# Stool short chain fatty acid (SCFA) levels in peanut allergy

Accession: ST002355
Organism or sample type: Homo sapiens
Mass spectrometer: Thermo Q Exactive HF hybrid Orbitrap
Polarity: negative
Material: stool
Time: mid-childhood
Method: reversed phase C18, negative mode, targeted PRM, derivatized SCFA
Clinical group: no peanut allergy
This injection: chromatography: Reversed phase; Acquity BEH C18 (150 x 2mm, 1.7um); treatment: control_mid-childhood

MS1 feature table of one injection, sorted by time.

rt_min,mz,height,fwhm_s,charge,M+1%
5.33,308.907,6.2e3,8,-,-
5.33,309.880,5.4e3,5,-,-
5.33,341.906,4.8e3,5,-,-
5.34,226.900,6.6e3,8,-,-
5.34,164.895,6.3e3,11,-,-
5.34,320.891,4.9e3,12,-,-
5.34,384.863,6.4e3,11,-,-
5.34,306.859,4.7e3,2,-,-
5.35,323.910,6.7e3,31,-,-
5.35,271.925,6.4e3,12,-,-
5.35,166.013,6.1e3,2,-,-
5.35,395.962,5.5e3,6,-,-
5.35,441.893,5.0e3,8,-,-
5.35,316.897,5.0e3,3,-,-
5.35,435.895,4.8e3,2,-,-
5.36,193.926,6.5e3,8,-,-
5.36,323.939,6.1e3,19,-,-
5.36,214.948,5.8e3,7,-,-
5.36,334.881,5.7e3,8,-,-
5.36,271.902,5.4e3,4,-,-
5.36,332.933,5.2e3,12,-,-
5.36,383.852,5.1e3,2,-,-
5.36,174.934,4.8e3,5,-,-
5.36,214.970,4.7e3,2,-,-
5.36,238.083,4.6e3,2,-,-
5.36,199.899,1.4e4,3,-,-
5.36,180.813,1.0e4,30,-,-
5.36,207.976,6.0e3,16,-,-
5.36,244.960,5.5e3,6,-,-
5.36,482.813,5.1e3,1,-,-
5.37,268.114,1.1e4,3,-,-
5.37,263.890,5.8e3,9,-,-
5.38,342.825,6.6e3,18,-,-
5.38,363.889,6.2e3,11,-,-
5.38,198.922,5.8e3,14,-,-
5.38,165.930,5.2e3,4,-,-
5.38,265.095,1.1e4,4,-,-
5.38,344.980,5.9e3,10,-,-
5.38,469.914,5.6e3,11,-,-
5.38,264.929,4.8e3,7,-,-
5.39,447.910,6.3e3,25,-,-
5.39,216.937,5.5e3,6,-,-
5.39,308.912,6.3e3,7,-,-
5.39,475.861,5.7e3,3,-,-
5.39,433.837,5.6e3,6,-,-
5.39,280.938,4.7e3,2,-,-
5.39,237.898,5.3e3,17,-,-
5.40,161.893,6.6e3,9,-,-
5.40,483.855,5.5e3,9,-,-
5.40,303.950,4.6e3,3,-,-
5.40,174.914,2.6e4,14,-,-
5.40,334.881,6.2e3,5,-,-
5.40,171.940,5.8e3,13,-,-
5.40,272.945,5.6e3,14,-,-
5.40,492.807,5.6e3,10,-,-
5.40,418.847,5.4e3,7,-,-
5.40,194.966,5.0e3,6,-,-
5.40,410.813,4.7e3,6,-,-
5.41,365.903,5.6e3,9,-,-
5.41,291.035,7.5e3,2,-,-
5.42,199.899,1.4e4,4,-,-
5.42,225.062,7.5e3,29,-,-
5.42,290.874,5.6e3,5,-,-
5.42,288.915,5.3e3,6,-,-
5.42,276.980,4.7e3,8,-,-
5.42,174.998,1.5e4,5,-,-
5.42,365.890,1.3e4,24,-,-
5.42,442.895,1.2e4,36,-,-
5.42,235.993,8.5e3,4,-,-
5.42,244.888,7.5e3,42,-,-
5.42,181.017,7.4e3,4,-,-
5.42,249.905,7.4e3,18,-,-
5.42,215.926,6.7e3,5,-,-
5.42,414.891,6.4e3,36,-,-
5.42,274.961,6.0e3,13,-,-
5.42,248.891,5.4e3,5,-,-
5.42,159.886,5.0e3,2,-,-
5.42,383.852,4.8e3,2,-,-
5.43,318.875,5.9e3,13,-,-
5.43,199.921,5.2e3,9,-,-
5.44,180.929,1.3e4,13,-,-
5.44,324.909,6.6e3,17,-,-
5.44,240.903,5.9e3,6,-,-
5.44,226.901,5.7e3,8,-,-
5.44,261.920,5.0e3,7,-,-
5.44,259.920,7.2e3,7,-,-
5.44,282.880,5.4e3,2,-,-
5.44,481.877,5.0e3,5,-,-
5.44,184.950,4.7e3,5,-,-
5.44,390.893,7.7e3,18,-,-
5.44,186.934,6.1e3,9,-,-
5.44,287.913,5.2e3,3,-,-
5.44,309.880,5.1e3,4,-,-
5.44,395.962,5.0e3,4,-,-
5.45,182.921,2.3e4,5,-,-
5.45,173.118,7.2e3,19,-,-
5.45,169.086,5.5e3,14,-,-
5.45,265.928,5.5e3,3,-,-
5.46,235.990,1.5e4,3,-,-
5.46,181.015,1.2e4,4,-,-
5.46,384.863,7.2e3,7,-,-
5.46,207.012,7.1e3,5,-,-
5.46,165.930,6.4e3,2,-,-
5.46,174.996,2.5e4,3,-,-
5.46,236.912,5.4e3,3,-,-
5.46,356.925,4.9e3,8,-,-
5.46,168.923,1.0e4,45,-,-
5.46,183.913,6.2e3,5,-,-
5.46,193.926,6.0e3,3,-,-
5.46,231.956,5.5e3,17,-,-
5.46,445.832,5.4e3,2,-,-
5.47,320.959,7.3e3,2,-,-
5.47,199.899,1.4e4,4,-,-
5.47,166.014,8.3e3,6,-,-
5.47,226.911,5.5e3,6,-,-
5.47,329.839,4.8e3,2,-,-
5.48,292.056,2.1e4,4,-,-
5.48,260.045,1.2e4,3,-,-
5.48,338.061,7.5e3,2,-,-
5.48,294.915,5.7e3,3,-,-
5.48,271.902,5.1e3,7,-,-
5.48,482.878,5.1e3,2,-,-
5.48,277.936,4.8e3,3,-,-
5.48,180.083,1.3e4,3,-,-
5.48,366.172,1.1e4,3,-,-
5.48,308.908,6.2e3,13,-,-
5.48,300.920,6.0e3,9,-,-
5.48,319.889,5.0e3,6,-,-
5.48,434.874,5.0e3,3,-,-
5.49,207.051,6.1e3,23,-,-
5.49,274.961,5.8e3,2,-,-
5.49,215.926,5.3e3,2,-,-
5.49,204.937,5.3e3,27,-,-
5.49,320.892,5.3e3,6,-,-
5.49,441.893,4.9e3,2,-,-
5.49,354.897,7.1e3,24,-,-
5.49,161.893,5.2e3,2,-,-
5.49,160.915,5.0e3,5,-,-
5.49,296.883,4.8e3,2,-,-
5.49,284.955,4.6e3,2,-,-
5.49,429.168,4.6e3,2,-,-
5.50,183.913,5.1e3,1,-,-
5.51,295.906,5.9e3,4,-,-
5.51,248.892,5.7e3,11,-,-
5.51,298.888,5.6e3,3,-,-
5.51,244.960,5.3e3,3,-,-
5.51,433.837,5.3e3,5,-,-
5.52,294.035,2.1e4,9,-,-
5.52,249.032,8.9e3,6,-,-
5.52,400.910,8.1e3,4,-,-
5.52,306.904,7.2e3,9,-,-
5.52,324.964,1.3e4,7,-,-
5.52,411.856,7.8e3,12,-,-
5.52,168.906,5.9e3,13,-,-
5.52,395.962,5.6e3,3,-,-
5.52,300.920,5.1e3,1,-,-
5.52,283.955,4.8e3,3,-,-
5.53,314.936,1.6e4,6,-,-
5.53,168.920,6.5e3,19,-,-
5.53,264.074,5.5e3,3,-,-
5.53,359.853,5.4e3,7,-,-
5.53,264.910,5.4e3,9,-,-
5.53,304.907,1.0e4,9,-,-
5.53,356.925,6.3e3,2,-,-
5.54,181.038,2.5e4,9,-,-
5.54,392.952,1.3e4,8,-,-
5.54,316.017,7.2e3,9,-,-
5.54,186.934,4.9e3,2,-,-
5.54,492.121,1.9e4,4,-,-
5.54,279.938,1.8e4,8,-,-
5.54,475.861,6.0e3,8,-,-
5.54,281.936,5.3e3,3,-,-
5.55,182.921,2.3e4,4,-,-
5.55,441.893,5.4e3,3,-,-
5.55,226.111,5.1e3,7,-,-
5.55,155.046,4.9e3,2,-,-
5.55,180.084,1.7e4,7,-,-
5.55,294.074,1.2e4,4,-,-
5.55,222.920,5.5e3,4,-,-
5.55,280.928,7.8e3,9,-,-
5.55,314.874,5.3e3,2,-,-
5.56,180.930,8.7e3,2,-,-
5.56,282.880,4.7e3,4,-,-
5.56,279.110,1.7e4,3,-,-
5.56,199.899,1.3e4,5,-,-
5.56,174.933,6.2e3,7,-,-
5.56,166.014,6.0e3,2,-,-
5.56,300.920,5.3e3,2,-,-
5.56,256.937,5.1e3,15,-,-
5.56,179.034,4.8e3,2,-,-
5.56,393.850,4.8e3,2,-,-
5.57,176.817,2.5e4,157,-,-
5.57,339.912,9.5e3,12,-,-
5.57,259.920,9.2e3,8,-,-
5.57,165.930,7.3e3,4,-,-
5.57,342.106,6.5e3,2,-,-
5.57,238.083,5.8e3,3,-,-
5.57,288.915,5.3e3,8,-,-
5.58,215.926,5.5e3,5,-,-
5.58,250.916,4.8e3,2,-,-
5.58,314.100,9.2e3,2,-,-
5.58,276.923,6.4e3,8,-,-
5.58,276.980,5.0e3,3,-,-
5.58,395.962,4.8e3,3,-,-
5.58,272.945,4.6e3,8,-,-
5.59,166.926,2.0e4,45,-,-
5.59,314.925,1.0e4,39,-,-
5.59,295.882,6.4e3,4,-,-
5.59,475.861,6.3e3,2,-,-
5.59,468.898,5.4e3,3,-,-
5.59,284.932,5.4e3,5,-,-
5.59,274.961,5.1e3,5,-,-
5.59,320.051,1.6e4,4,-,-
5.59,187.873,6.5e3,7,-,-
5.59,392.847,6.3e3,8,-,-
5.59,303.933,4.9e3,2,-,-
5.60,174.913,2.1e4,2,-,-
5.60,235.860,1.1e4,2,-,-
5.60,198.922,6.8e3,5,-,-
5.60,266.990,4.8e3,3,-,-
5.60,191.107,6.3e3,14,-,-
5.60,174.887,6.0e3,23,-,-
5.60,154.928,4.9e3,6,-,-
5.61,174.997,2.4e4,8,-,-
5.61,228.903,1.1e4,55,-,-
5.61,389.111,9.1e3,3,-,-
5.61,236.912,5.3e3,3,-,-
5.61,199.921,5.2e3,7,-,-
5.61,224.883,4.8e3,6,-,-
5.61,380.923,4.6e3,2,-,-
5.61,390.893,6.0e3,5,-,-
5.61,284.955,5.0e3,3,-,-
5.62,161.893,6.3e3,2,-,-
5.62,261.893,5.2e3,7,-,-
5.62,341.906,5.0e3,2,-,-
5.62,199.899,1.3e4,4,-,-
5.62,155.045,4.9e3,5,-,-
5.63,329.137,1.0e4,2,-,-
5.63,342.948,8.0e3,69,-,-
5.63,169.086,5.1e3,5,-,-
5.63,174.915,2.1e4,7,-,-
5.63,271.925,6.9e3,11,-,-
5.64,182.921,2.4e4,7,-,-
5.64,196.947,1.0e4,9,-,-
5.64,235.963,7.0e3,4,-,-
5.64,237.956,6.6e3,10,-,-
5.64,237.898,6.5e3,8,-,-
5.64,422.946,4.9e3,6,-,-
5.64,385.868,4.7e3,2,-,-
5.64,255.922,8.9e3,72,-,-
5.64,332.933,7.4e3,4,-,-
5.64,492.807,6.7e3,7,-,-
5.64,190.904,5.4e3,2,-,-
5.64,365.903,4.7e3,3,-,-
5.65,327.922,2.7e4,233,-,-
5.65,199.899,1.4e4,4,-,-
5.65,312.936,1.0e4,86,-,-
5.65,151.039,7.7e3,10,-,-
5.65,181.016,1.3e4,14,-,-
5.65,463.897,8.2e3,54,-,-
5.65,483.855,5.3e3,2,-,-
5.65,460.858,5.1e3,6,-,-
5.66,235.991,1.4e4,20,-,-
5.66,303.933,6.2e3,2,-,-
5.66,244.888,6.1e3,3,-,-
5.66,287.913,5.1e3,12,-,-
5.66,228.964,8.1e3,59,-,-
5.66,295.906,7.4e3,9,-,-
5.66,231.956,6.7e3,3,-,-
5.66,254.942,6.6e3,42,-,-
5.66,214.949,5.7e3,10,-,-
5.67,186.934,8.2e3,2,-,-
5.68,174.915,1.7e4,2,-,-
5.68,180.931,9.2e3,3,-,-
5.68,356.941,8.3e3,9,-,-
5.68,228.994,8.1e3,35,-,-
5.68,300.920,7.8e3,5,-,-
5.68,301.031,6.5e3,6,-,-
5.68,481.878,6.0e3,7,-,-
5.68,369.922,5.3e3,3,-,-
5.68,167.071,5.2e3,3,-,-
5.68,187.934,8.6e3,24,-,-
5.68,362.942,7.9e3,3,-,-
5.68,243.011,7.9e3,15,-,-
5.68,158.892,6.2e3,19,-,-
5.69,352.920,7.8e3,39,-,-
5.70,222.962,9.9e3,6,-,-
5.70,244.940,1.2e4,5,-,-
5.70,272.955,1.1e4,2,-,-
5.70,436.878,1.7e4,51,-,-
5.70,294.886,1.7e4,34,-,-
5.70,196.343,1.5e4,2,-,-
5.71,244.948,2.2e4,32,-,-
5.71,316.888,1.9e4,8,-,-
5.71,332.922,1.6e4,1,-,-
5.71,350.924,1.3e4,7,-,-
5.72,200.998,1.7e4,3,-,-
5.72,178.059,1.6e4,3,-,-
5.72,429.121,1.4e4,2,-,-
5.72,336.103,1.3e4,3,-,-
5.72,230.887,1.2e4,4,-,-
5.72,297.962,1.6e4,7,-,-
5.72,303.996,1.3e4,2,-,-
5.73,333.052,2.3e4,5,-,-
5.73,407.991,2.2e4,6,-,-
5.73,301.124,1.9e4,2,-,-
5.73,343.076,1.2e4,4,-,-
5.73,385.940,1.0e4,8,-,-
5.74,282.937,2.6e4,141,-,-
5.74,333.967,1.9e4,6,-,-
5.74,295.053,1.7e4,5,-,-
5.74,166.014,1.3e4,3,-,-
5.74,273.093,2.5e4,4,-,-
5.74,181.081,2.1e4,4,-,-
5.74,328.951,1.9e4,3,-,-
5.74,343.007,1.7e4,7,-,-
5.74,395.909,1.7e4,120,-,-
5.74,196.343,1.7e4,5,-,-
5.74,340.003,1.6e4,4,-,-
5.74,322.905,1.5e4,6,-,-
5.74,236.047,1.5e4,4,-,-
5.75,338.005,2.4e4,5,-,-
5.75,308.917,2.1e4,134,-,-
5.75,292.987,2.0e4,16,-,-
5.75,294.954,2.0e4,16,-,-
5.75,447.053,1.9e4,3,-,-
5.75,413.890,1.5e4,7,-,-
5.75,179.065,1.5e4,6,-,-
5.75,309.054,1.3e4,3,-,-
5.75,402.899,1.3e4,9,-,-
5.75,300.997,2.6e4,5,-,-
5.75,150.019,2.5e4,4,-,-
5.75,343.002,2.4e4,7,-,-
5.75,295.983,2.4e4,5,-,-
5.75,281.109,2.3e4,7,-,-
5.75,323.938,2.2e4,8,-,-
5.75,445.053,2.0e4,4,-,-
5.75,180.929,1.7e4,7,-,-
5.75,197.812,1.7e4,7,-,-
5.75,304.143,1.6e4,4,-,-
5.75,471.957,1.6e4,6,-,-
5.75,372.997,1.5e4,3,-,-
5.75,318.922,1.5e4,3,-,-
5.75,495.847,1.5e4,3,-,-
5.76,241.883,2.7e4,61,-,-
5.76,389.122,2.3e4,6,-,-
5.76,181.015,1.5e4,4,-,-
5.76,474.955,1.5e4,6,-,-
5.76,425.099,1.3e4,4,-,-
5.76,430.115,2.5e4,4,-,-
5.76,450.072,2.4e4,6,-,-
5.76,176.046,1.8e4,4,-,-
5.76,182.921,1.6e4,4,-,-
5.76,373.906,1.3e4,5,-,-
5.77,150.982,1.7e4,62,-,-
5.77,159.979,1.7e4,166,-,-
5.77,462.880,1.7e4,9,-,-
5.77,222.088,1.6e4,4,-,-
5.77,396.051,2.4e4,3,-,-
5.77,232.945,2.0e4,13,-,-
5.77,399.958,1.7e4,7,-,-
5.77,356.831,1.2e4,28,-,-
5.78,210.937,1.5e4,4,-,-
5.78,330.095,1.2e4,2,-,-
5.78,172.929,1.1e4,3,-,-
5.78,264.935,2.3e4,25,-,-
5.78,396.892,1.8e4,1,-,-
5.78,209.935,1.7e4,3,-,-
5.78,159.066,1.6e4,3,-,-
5.78,301.124,8.8e3,2,-,-
5.79,291.956,2.4e4,5,-,-
5.79,229.874,1.7e4,2,-,-
5.79,309.871,1.7e4,3,-,-
5.79,163.941,1.3e4,27,-,-
5.79,203.328,9.7e3,2,-,-
5.79,204.966,2.1e4,12,-,-
5.79,162.893,1.8e4,4,-,-
5.79,456.862,1.5e4,5,-,-
5.79,210.983,1.3e4,65,-,-
5.79,250.145,1.2e4,66,-,-
5.80,328.952,1.4e4,3,-,-
5.80,316.888,1.7e4,29,-,-
5.80,320.904,1.3e4,17,-,-
5.80,288.937,1.1e4,2,-,-
5.80,398.887,1.1e4,2,-,-
5.80,324.883,1.1e4,17,-,-
5.80,273.984,1.1e4,4,-,-
5.80,185.082,1.0e4,9,-,-
5.80,488.895,8.3e3,6,-,-
5.80,259.920,7.0e3,15,-,-
5.81,245.161,1.4e4,8,-,-
5.81,293.954,1.3e4,2,-,-
5.81,321.904,1.3e4,4,-,-
5.81,411.894,1.3e4,61,-,-
5.81,155.031,1.2e4,7,-,-
5.81,239.129,9.9e3,3,-,-
5.81,202.961,9.2e3,56,-,-
5.81,199.058,9.1e3,4,-,-
5.81,160.892,8.7e3,7,-,-
5.81,243.011,8.3e3,2,-,-
